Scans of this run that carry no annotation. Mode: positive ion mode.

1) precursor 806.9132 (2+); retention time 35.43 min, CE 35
mass | INTENSITY %
780.0610 | 100
789.3807 | 50
771.3751 | 31
764.9922 | 24
732.0637 | 23
1366.6351 | 19
1348.5951 | 19
473.4156 | 14
855.3832 | 12
1235.4825 | 11
740.3644 | 11
714.1058 | 11
1051.5955 | 11
247.0767 | 10
1253.8217 | 9
1349.8732 | 9
675.1281 | 9
657.2543 | 8
763.3376 | 8
1068.8342 | 8
741.0444 | 7
742.1553 | 6

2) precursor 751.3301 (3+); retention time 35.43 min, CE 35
mass | INTENSITY %
1997.0302 | 100
980.9716 | 89
1992.3162 | 52
899.8578 | 20
1847.9469 | 15
1974.3171 | 15
1983.4817 | 14
1936.8304 | 14
1980.9188 | 14
1965.3263 | 12
1995.6991 | 11
1866.2117 | 11
1872.1710 | 10
1970.2574 | 10
1998.4667 | 9
1988.3392 | 9
1914.0592 | 8
1944.2162 | 8
1969.2428 | 8
1915.0802 | 8
1953.9215 | 8
1982.7782 | 7

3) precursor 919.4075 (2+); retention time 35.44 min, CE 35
mass | INTENSITY %
1029.0685 | 100
903.6436 | 88
1839.2629 | 70
876.3172 | 61
1833.3201 | 44
1789.7203 | 39
658.2836 | 36
873.6453 | 32
1098.5835 | 31
1829.6088 | 30
1828.5380 | 27
777.3248 | 27
1807.2186 | 25
1750.1112 | 22
906.0759 | 21
1744.3173 | 19
723.3261 | 15
1749.1390 | 14
866.3303 | 13
1075.0527 | 13
503.0283 | 13
1362.7548 | 11

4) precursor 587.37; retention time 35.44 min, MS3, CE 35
mass | INTENSITY %
569.3911 | 100
551.3142 | 16
552.1988 | 13
559.4781 | 11
570.3095 | 10

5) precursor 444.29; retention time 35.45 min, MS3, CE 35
mass | INTENSITY %
427.3228 | 100
294.2859 | 34
312.0844 | 26
246.0519 | 15
426.2796 | 8
438.6831 | 7
347.2400 | 5
228.8655 | 5

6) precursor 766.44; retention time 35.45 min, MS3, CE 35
mass | INTENSITY %
748.4282 | 100
635.1696 | 15
550.3990 | 15
633.5162 | 13
522.4489 | 13
738.3314 | 12
542.5555 | 10
568.6061 | 9
324.2827 | 9
660.9725 | 8
340.3465 | 8
661.5900 | 8
453.1644 | 7
437.0916 | 6
496.9459 | 6
651.7958 | 6
619.4290 | 5
425.3718 | 5
720.5700 | 5
548.1734 | 4
679.5093 | 4

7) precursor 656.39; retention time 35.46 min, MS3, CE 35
mass | INTENSITY %
524.3990 | 100
472.2842 | 29
639.4425 | 15
506.4176 | 11
609.4465 | 9
496.3825 | 9
638.2343 | 6
340.4117 | 6
569.5059 | 6
411.3702 | 6
455.1678 | 5
393.3293 | 5
534.2182 | 4
227.2472 | 4

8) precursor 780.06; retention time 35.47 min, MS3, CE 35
mass | INTENSITY %
713.8684 | 100
765.1762 | 45
494.2765 | 41
762.2854 | 36
771.0189 | 30
768.3210 | 28
632.8016 | 26
763.0004 | 25
740.3609 | 23
653.4890 | 17
633.9013 | 15
699.7752 | 13
765.8325 | 12
609.9474 | 9
359.9620 | 8
690.0195 | 7
691.0394 | 5
353.5488 | 5
538.1030 | 4

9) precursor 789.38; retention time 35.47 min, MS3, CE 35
mass | INTENSITY %
764.9730 | 100
771.4596 | 89
772.0964 | 49
762.3889 | 48
452.2072 | 30
661.3734 | 23
437.9166 | 9
583.0787 | 8

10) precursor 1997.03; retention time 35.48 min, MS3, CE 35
mass | INTENSITY %
1938.6926 | 100
1956.8845 | 66
1931.2004 | 39
1975.9333 | 36
1971.3113 | 29
1987.8748 | 28
1992.9492 | 25
1973.8352 | 16
1982.8289 | 15
1958.3918 | 15
1970.2195 | 14
1948.5569 | 13
1911.0779 | 13
1841.6892 | 12
1989.5354 | 12
1990.7542 | 11
1973.0710 | 10
1961.7947 | 9
1986.4302 | 8
1994.7463 | 8
1980.1179 | 8
1985.7583 | 7

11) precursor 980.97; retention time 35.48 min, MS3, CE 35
mass | INTENSITY %
835.3718 | 100
652.8574 | 50
754.4073 | 39
900.0660 | 21
553.4430 | 20
655.0475 | 19
721.6675 | 7
836.6376 | 7
745.4232 | 4
381.1238 | 4

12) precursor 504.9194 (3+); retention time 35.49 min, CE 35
mass | INTENSITY %
682.6503 | 100
449.4976 | 22
633.1003 | 14
485.5032 | 6
624.0582 | 6
673.4052 | 6
455.1972 | 4

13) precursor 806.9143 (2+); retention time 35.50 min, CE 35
mass | INTENSITY %
780.0457 | 100
789.3983 | 58
765.0001 | 38
1348.7068 | 20
731.9316 | 18
1253.6902 | 17
1235.7440 | 13
740.6133 | 13
674.9208 | 11
726.1175 | 11
1366.8158 | 8
1069.5776 | 8
756.4563 | 7
1312.6356 | 7
714.1392 | 7
855.5231 | 6
473.3965 | 6
1199.6926 | 6
1122.6909 | 6
770.9473 | 6
656.9250 | 5
771.5869 | 5

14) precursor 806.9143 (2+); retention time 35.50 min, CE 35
mass | INTENSITY %
779.9407 | 100
789.6085 | 93
765.1465 | 58
732.0556 | 53
780.7340 | 52
788.9915 | 30
771.3819 | 30
740.6632 | 28
1348.8848 | 24
714.2487 | 17
1235.4323 | 15
1349.6957 | 13
675.0302 | 11
1052.4899 | 10
1366.6288 | 10
1367.7399 | 10
1312.7535 | 10
855.5657 | 10
544.3591 | 9
1140.6589 | 9
1236.5480 | 8
247.2242 | 8

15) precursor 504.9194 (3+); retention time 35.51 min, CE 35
mass | INTENSITY %
682.6418 | 100
449.5305 | 25
633.0755 | 14
683.5170 | 8
673.5682 | 8

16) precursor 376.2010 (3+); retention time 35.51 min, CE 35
mass | INTENSITY %
364.5771 | 100
353.1988 | 69
378.7783 | 39
442.8996 | 20
494.4043 | 18
546.4214 | 16
263.1102 | 14
321.2775 | 11
369.9865 | 11
513.3660 | 11
434.2984 | 8
225.0322 | 7
476.4196 | 7
355.7483 | 6

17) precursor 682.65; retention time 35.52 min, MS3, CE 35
mass | INTENSITY %
673.6676 | 100
577.6204 | 63
668.5604 | 48
660.6849 | 22
664.8392 | 14
617.0809 | 14
674.6369 | 11
625.7037 | 8
659.6909 | 8
568.2491 | 7
633.8354 | 7
626.7059 | 6
521.9431 | 5
609.9931 | 5
539.3958 | 5
632.7557 | 4
583.5539 | 4

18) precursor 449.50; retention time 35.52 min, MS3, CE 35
mass | INTENSITY %
440.1631 | 100
411.6776 | 40
351.7855 | 18
442.2695 | 9
278.1027 | 5

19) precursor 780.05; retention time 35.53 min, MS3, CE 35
mass | INTENSITY %
600.9922 | 100
700.3321 | 69
771.2633 | 58
713.9490 | 56
599.9808 | 44
704.9251 | 34
714.6292 | 28
247.0649 | 24
468.1307 | 24
591.3421 | 21
544.4716 | 21
649.2050 | 18
657.1815 | 17
762.3642 | 15
511.8297 | 13
473.1033 | 10

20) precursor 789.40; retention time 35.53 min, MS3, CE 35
mass | INTENSITY %
771.1977 | 100
762.3686 | 31
756.4648 | 26
757.5082 | 25
674.8853 | 25
635.0723 | 21
713.8386 | 20
657.1122 | 15
699.0833 | 15
341.3604 | 14
725.5579 | 14
770.2402 | 13
642.0598 | 13
765.0688 | 13
589.4247 | 12
771.8547 | 12
661.4426 | 12
236.8275 | 11
544.3328 | 11
611.0016 | 10
625.9246 | 10
753.9443 | 9

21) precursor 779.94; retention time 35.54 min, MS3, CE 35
mass | INTENSITY %
714.0335 | 100
762.8979 | 59
656.9256 | 44
714.7309 | 34
544.4848 | 25
758.0582 | 25
591.6174 | 23
741.4531 | 16
353.5656 | 15
246.9608 | 15
747.1804 | 12
740.6146 | 12
600.4490 | 11
473.3567 | 10
673.3489 | 6
647.9865 | 6
455.2096 | 5
664.6413 | 5
723.3961 | 4

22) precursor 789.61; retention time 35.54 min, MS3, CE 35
mass | INTENSITY %
771.5582 | 100
656.8237 | 46
603.6218 | 37
673.7473 | 35
723.7706 | 33
593.4260 | 29
656.0679 | 28
765.2596 | 26
740.0514 | 24
756.6307 | 20
676.7827 | 19
495.4025 | 18
313.3928 | 17
648.3301 | 17
685.0720 | 16
472.7801 | 16
642.4576 | 14
600.2998 | 14
473.4084 | 14
343.1399 | 13
667.7541 | 13
584.9078 | 13

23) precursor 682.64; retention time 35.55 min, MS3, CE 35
mass | INTENSITY %
673.7321 | 100
577.5894 | 59
668.6509 | 40
659.7427 | 25
660.5402 | 15
626.3140 | 13
634.1288 | 8
522.2781 | 7
608.0978 | 6
661.1887 | 6
605.0223 | 6
568.8010 | 6
513.5602 | 6
627.0276 | 5
665.5542 | 5
611.5667 | 5
663.5807 | 5
619.0085 | 5
569.8326 | 5
617.1921 | 4
625.2253 | 4

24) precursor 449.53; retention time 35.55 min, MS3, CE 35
mass | INTENSITY %
440.1419 | 100
416.4242 | 18
440.9312 | 11
411.6340 | 5

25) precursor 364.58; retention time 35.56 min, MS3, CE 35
mass | INTENSITY %
225.1633 | 100
197.1020 | 69
343.3134 | 62
352.8780 | 43
321.1925 | 40
353.7071 | 27
355.5549 | 23
333.2690 | 18
263.1615 | 17
346.3346 | 16
356.2831 | 9
332.4441 | 8
119.9341 | 8
282.6181 | 7
205.2672 | 7
290.3167 | 5
336.1486 | 4

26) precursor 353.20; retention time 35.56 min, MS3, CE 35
mass | INTENSITY %
225.0519 | 100
336.3099 | 37
325.1674 | 36
207.1608 | 33
335.3849 | 33
242.0104 | 24
197.0298 | 10
224.0188 | 6
129.7675 | 5
270.1454 | 5
301.1839 | 5
233.7427 | 5

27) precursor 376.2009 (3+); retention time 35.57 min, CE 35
mass | INTENSITY %
364.5887 | 100
353.2231 | 97
378.8877 | 53
494.3648 | 25
263.2123 | 24
546.5078 | 21
442.8536 | 20
369.9855 | 19
434.3900 | 12
476.4221 | 10
225.1082 | 9
513.3417 | 7
321.3710 | 6
354.1488 | 6
355.8473 | 4

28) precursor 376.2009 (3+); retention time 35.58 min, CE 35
mass | INTENSITY %
364.6454 | 100
353.2155 | 82
379.0989 | 34
369.9791 | 24
494.3788 | 24
442.9538 | 23
263.1171 | 21
546.5851 | 15
434.5048 | 12
354.1823 | 10
225.0571 | 9
476.3745 | 8
513.2333 | 7
477.5058 | 5
495.4219 | 5
321.3496 | 5
355.7066 | 4

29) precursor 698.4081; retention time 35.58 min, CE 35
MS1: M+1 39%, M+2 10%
mass | INTENSITY %
528.3984 | 100
482.3309 | 94
454.3327 | 11
680.3970 | 9
464.3417 | 9
383.2632 | 6
636.9177 | 6
312.1860 | 5
679.6779 | 4

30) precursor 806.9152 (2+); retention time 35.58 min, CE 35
mass | INTENSITY %
779.9731 | 100
789.5983 | 46
765.0391 | 34
788.9199 | 31
740.4653 | 23
731.9678 | 17
1348.7094 | 17
1366.6610 | 15
1312.5577 | 15
1235.7822 | 15
855.4503 | 15
675.0400 | 14
1051.5713 | 8
1253.6448 | 7
1199.4349 | 7
1086.7812 | 7
756.2144 | 7
771.3434 | 6
635.0851 | 6
1140.3530 | 5
247.2270 | 5
781.0204 | 5

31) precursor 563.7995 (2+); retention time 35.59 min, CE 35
mass | INTENSITY %
555.0719 | 100
846.5880 | 14
864.5130 | 12
756.4581 | 10
546.2150 | 8
434.2091 | 7
847.6199 | 6
442.7900 | 5
865.5438 | 5
757.4885 | 5
263.1654 | 4

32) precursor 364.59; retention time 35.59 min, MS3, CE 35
mass | INTENSITY %
197.1681 | 100
225.0905 | 89
349.2260 | 70
355.8510 | 36
290.4467 | 28
321.3125 | 20
289.5114 | 13
166.1412 | 11
326.1160 | 11
162.9966 | 10
353.2731 | 9
356.9868 | 5
341.6817 | 5

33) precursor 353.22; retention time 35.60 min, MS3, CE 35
mass | INTENSITY %
224.8264 | 100
242.0795 | 42
197.1071 | 38
335.3004 | 37
325.1639 | 34
207.1634 | 31
336.1968 | 16
208.9886 | 9
270.2551 | 5

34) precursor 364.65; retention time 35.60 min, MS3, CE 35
mass | INTENSITY %
225.0447 | 100
197.1517 | 62
343.6369 | 35
355.6270 | 23
321.3263 | 15
349.4742 | 14
323.9074 | 12
336.9950 | 11
332.8942 | 11
353.3036 | 9
263.3706 | 7
336.2913 | 6
307.8102 | 6
251.6351 | 5

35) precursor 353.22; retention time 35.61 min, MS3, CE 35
mass | INTENSITY %
224.9296 | 100
336.2092 | 31
335.3190 | 30
242.0265 | 28
207.1334 | 25
325.0614 | 19
197.0768 | 17
128.9361 | 5

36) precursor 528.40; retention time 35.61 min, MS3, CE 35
mass | INTENSITY %
312.2781 | 100
318.3084 | 90
510.3318 | 73
217.0576 | 40
211.0099 | 14
268.1844 | 8
300.1520 | 6
519.2072 | 4

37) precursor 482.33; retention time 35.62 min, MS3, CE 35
mass | INTENSITY %
464.2717 | 100
383.2671 | 86
454.4283 | 74
312.1931 | 22
294.3294 | 19
436.0873 | 10
340.3405 | 9
183.1151 | 8
438.0677 | 8
229.1493 | 7
272.1990 | 6
369.2028 | 5

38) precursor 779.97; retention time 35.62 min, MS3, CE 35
mass | INTENSITY %
657.1974 | 100
740.5248 | 71
714.3287 | 43
600.4511 | 40
705.4177 | 35
681.0296 | 31
230.1711 | 28
762.7286 | 23
748.7748 | 23
715.0634 | 21
663.0718 | 18
575.8757 | 18
691.2029 | 8

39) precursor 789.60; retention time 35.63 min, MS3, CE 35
mass | INTENSITY %
771.4964 | 100
600.5987 | 53
758.1299 | 47
755.8632 | 43
363.3912 | 39
734.8033 | 27
527.1736 | 21
740.6959 | 18
621.2074 | 16
323.6006 | 16
618.2656 | 14
494.3167 | 10
510.2755 | 9
384.0341 | 6
675.4891 | 5

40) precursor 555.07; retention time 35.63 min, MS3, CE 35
mass | INTENSITY %
546.2030 | 100
263.2139 | 62
532.2853 | 33
382.1995 | 30
495.4088 | 23
353.3737 | 23
468.5381 | 22
481.3990 | 20
422.1783 | 17
434.4166 | 16
513.1246 | 16
482.2255 | 13
447.2978 | 11
354.3759 | 10
403.9791 | 9
244.0872 | 8
547.1862 | 7
494.2001 | 7
242.1707 | 6
486.6203 | 6
514.1202 | 6
401.3653 | 5

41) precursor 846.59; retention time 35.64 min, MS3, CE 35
mass | INTENSITY %
828.6148 | 100
715.5773 | 57
829.6247 | 48
818.6868 | 48
733.7542 | 44
613.7524 | 31
811.5516 | 29
605.6435 | 25
351.3357 | 22
709.2322 | 19
682.6618 | 19
613.0274 | 14
494.3430 | 11
800.7701 | 10
244.0055 | 9
248.2762 | 9
819.6020 | 8
513.6075 | 7
801.6293 | 6

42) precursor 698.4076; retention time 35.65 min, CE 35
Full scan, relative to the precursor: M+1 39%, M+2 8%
mass | INTENSITY %
528.3830 | 100
482.3289 | 96
464.2906 | 15
383.1998 | 11
680.5120 | 8
454.3132 | 7
312.2638 | 7
644.5098 | 4

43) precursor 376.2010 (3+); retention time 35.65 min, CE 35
mass | INTENSITY %
364.6137 | 100
353.1838 | 45
378.8714 | 34
442.9161 | 23
546.3936 | 22
494.3377 | 15
263.1891 | 15
434.3183 | 12
224.9956 | 8
369.9311 | 8
513.3937 | 6
321.3372 | 4

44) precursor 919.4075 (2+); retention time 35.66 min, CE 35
mass | INTENSITY %
1836.0802 | 100
876.1163 | 27
899.6868 | 26
901.1381 | 16
1835.0367 | 16
1215.1587 | 13
1103.6570 | 12
787.9616 | 10
808.0137 | 9
1082.8811 | 8
1777.6937 | 8
786.9073 | 8
1137.7268 | 6
853.0822 | 6
1050.3779 | 6
1734.7697 | 5
1762.0852 | 5
1826.6185 | 5
682.6412 | 4
1837.5258 | 4
1546.1123 | 4

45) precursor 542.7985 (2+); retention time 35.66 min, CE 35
mass | INTENSITY %
868.5495 | 100
534.1234 | 84
512.1010 | 55
483.5842 | 49
869.6475 | 45
435.1006 | 32
834.6588 | 22
525.3616 | 17
535.0192 | 15
851.5735 | 14
217.1039 | 14
754.5989 | 12
526.0029 | 12
835.6898 | 8
251.2184 | 8
947.6777 | 7
469.4781 | 6
484.7006 | 6
492.4627 | 6
755.3792 | 5
852.4817 | 5
520.5016 | 5

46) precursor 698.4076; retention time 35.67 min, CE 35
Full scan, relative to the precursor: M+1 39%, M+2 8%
mass | INTENSITY %
482.2981 | 100
528.3633 | 89
483.3304 | 44
529.3422 | 38
464.2344 | 11
312.2660 | 8
454.4513 | 7
680.5201 | 7
383.2244 | 7
681.5439 | 5
318.2168 | 5

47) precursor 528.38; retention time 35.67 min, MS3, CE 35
mass | INTENSITY %
312.2821 | 100
510.4164 | 93
318.2393 | 47
217.1269 | 33
300.2674 | 10
268.2919 | 8
210.9794 | 4

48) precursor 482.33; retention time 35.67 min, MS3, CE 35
mass | INTENSITY %
464.3008 | 100
383.2213 | 98
454.3317 | 65
312.2072 | 30
365.1823 | 12
294.3238 | 12
228.2120 | 10
438.2898 | 9
340.3268 | 8
351.1560 | 7
183.1643 | 7
436.0298 | 7
253.7726 | 5
227.0674 | 4
413.2370 | 4

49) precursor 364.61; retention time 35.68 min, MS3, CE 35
mass | INTENSITY %
224.9930 | 100
197.1210 | 58
349.3325 | 21
321.2502 | 14
352.6837 | 10
290.2458 | 9
350.1820 | 8
263.3265 | 8
332.7366 | 6
337.7229 | 5
141.0792 | 5

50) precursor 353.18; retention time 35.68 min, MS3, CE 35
mass | INTENSITY %
225.0566 | 100
197.1140 | 57
207.0578 | 39
242.0472 | 32
335.3004 | 31
336.2089 | 29
325.2287 | 26
128.9446 | 11

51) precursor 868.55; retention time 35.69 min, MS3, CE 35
mass | INTENSITY %
851.6450 | 100
833.6842 | 58
754.4169 | 43
726.5244 | 41
834.4932 | 22
840.6104 | 18
520.4077 | 14
738.9108 | 14
390.3171 | 9
824.8334 | 8
227.9348 | 8
850.4577 | 8
298.3681 | 7
808.7060 | 7
475.1526 | 6
816.4834 | 6
617.4768 | 6
495.0721 | 6
823.6068 | 6
608.7916 | 5
607.3741 | 5
572.2947 | 5

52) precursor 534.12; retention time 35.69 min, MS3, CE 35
mass | INTENSITY %
525.3679 | 100
511.7690 | 70
512.4111 | 59
503.3509 | 45
525.9963 | 38
483.6313 | 26
516.7756 | 23
384.0083 | 19
426.5070 | 15
484.5235 | 12
434.2487 | 10
474.9529 | 10
258.1135 | 8
434.9581 | 7
389.4526 | 6
519.8109 | 5
468.9302 | 5
292.2103 | 5
488.4731 | 4

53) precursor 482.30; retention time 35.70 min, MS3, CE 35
mass | INTENSITY %
383.1892 | 100
464.2777 | 88
454.3015 | 51
294.2751 | 35
312.2759 | 22
340.1490 | 20
254.0670 | 10
436.5071 | 10
365.1941 | 9
211.1503 | 8
413.1342 | 5

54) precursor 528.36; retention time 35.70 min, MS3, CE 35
mass | INTENSITY %
312.1833 | 100
318.2343 | 57
510.3906 | 46
211.0958 | 24
217.1168 | 22
300.2732 | 11
199.2056 | 10
215.0294 | 6
294.1913 | 6
484.4495 | 5
391.3798 | 4

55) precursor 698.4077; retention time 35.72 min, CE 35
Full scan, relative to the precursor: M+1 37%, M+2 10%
mass | INTENSITY %
482.2656 | 100
528.3982 | 96
464.2922 | 10
383.2405 | 10
312.1312 | 9
680.4390 | 9
454.2186 | 6

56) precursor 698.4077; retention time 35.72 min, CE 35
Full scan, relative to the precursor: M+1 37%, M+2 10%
mass | INTENSITY %
482.3146 | 100
528.3179 | 70
529.3843 | 52
483.4480 | 49
383.3560 | 10
464.3285 | 7
681.3918 | 7
294.2324 | 6
312.2483 | 5
465.3189 | 4
680.5271 | 4

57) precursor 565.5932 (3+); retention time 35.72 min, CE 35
mass | INTENSITY %
758.1262 | 100
505.7082 | 85
499.7321 | 73
749.2112 | 44
493.8373 | 41
556.0406 | 26
553.6909 | 26
766.9517 | 25
483.7659 | 20
511.7324 | 19
459.8295 | 18
523.7985 | 17
487.9116 | 16
432.9659 | 15
450.9225 | 14
514.9766 | 13
731.1240 | 11
500.4486 | 9
597.2924 | 9
724.8613 | 9
767.5662 | 9
441.7986 | 8

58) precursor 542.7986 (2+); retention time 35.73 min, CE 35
mass | INTENSITY %
868.5061 | 100
534.2026 | 87
483.4871 | 47
869.6235 | 47
511.8805 | 40
434.8276 | 34
834.8157 | 22
834.1415 | 17
525.6875 | 17
535.0225 | 15
512.5673 | 13
217.0018 | 12
754.6436 | 10
524.4460 | 10
497.6339 | 9
852.5986 | 8
251.2228 | 8
486.3121 | 8
426.3000 | 7
947.6130 | 7
475.0049 | 7
435.5407 | 7

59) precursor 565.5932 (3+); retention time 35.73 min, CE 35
mass | INTENSITY %
505.8439 | 100
758.1398 | 80
499.9554 | 79
493.8376 | 42
553.7711 | 28
749.6905 | 26
511.8121 | 23
666.9908 | 21
749.0081 | 17
524.0610 | 14
759.0511 | 14
767.6649 | 12
450.9554 | 12
766.9167 | 12
487.9292 | 10
469.1595 | 9
740.2990 | 9
483.9299 | 9
432.9310 | 8
515.2935 | 8
460.5453 | 8
555.9427 | 8

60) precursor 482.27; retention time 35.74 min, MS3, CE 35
mass | INTENSITY %
383.2951 | 100
464.2407 | 81
454.3774 | 56
312.2001 | 30
340.2561 | 27
294.0734 | 24
438.3150 | 11
211.1112 | 9
365.3063 | 5
369.5936 | 5
436.3505 | 5
267.9583 | 4
227.1316 | 4

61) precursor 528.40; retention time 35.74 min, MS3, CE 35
mass | INTENSITY %
312.2257 | 100
510.5297 | 94
318.2212 | 88
217.1057 | 42
211.1524 | 33
300.2446 | 24
409.4548 | 15
199.2998 | 11
215.2795 | 11
268.2991 | 10
466.4313 | 4

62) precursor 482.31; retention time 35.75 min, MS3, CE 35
mass | INTENSITY %
383.2079 | 100
464.3660 | 94
454.2917 | 81
312.2256 | 28
294.2222 | 19
340.3080 | 17
365.1961 | 5
438.4612 | 5
226.9532 | 5
211.1223 | 4

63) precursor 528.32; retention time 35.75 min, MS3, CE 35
mass | INTENSITY %
312.2651 | 100
318.1995 | 87
510.2848 | 74
217.1619 | 58
211.0783 | 16
300.2701 | 13
294.3044 | 13
183.1122 | 10
199.0079 | 10
365.1771 | 8
448.3338 | 4
215.1987 | 4

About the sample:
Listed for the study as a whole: food metagenome, blank sample
MS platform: LTQ-FT (Thermo Fisher Scientific)
Sample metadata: food: Lactic acid bacteria beverages; organism: food metagenome
Dataset: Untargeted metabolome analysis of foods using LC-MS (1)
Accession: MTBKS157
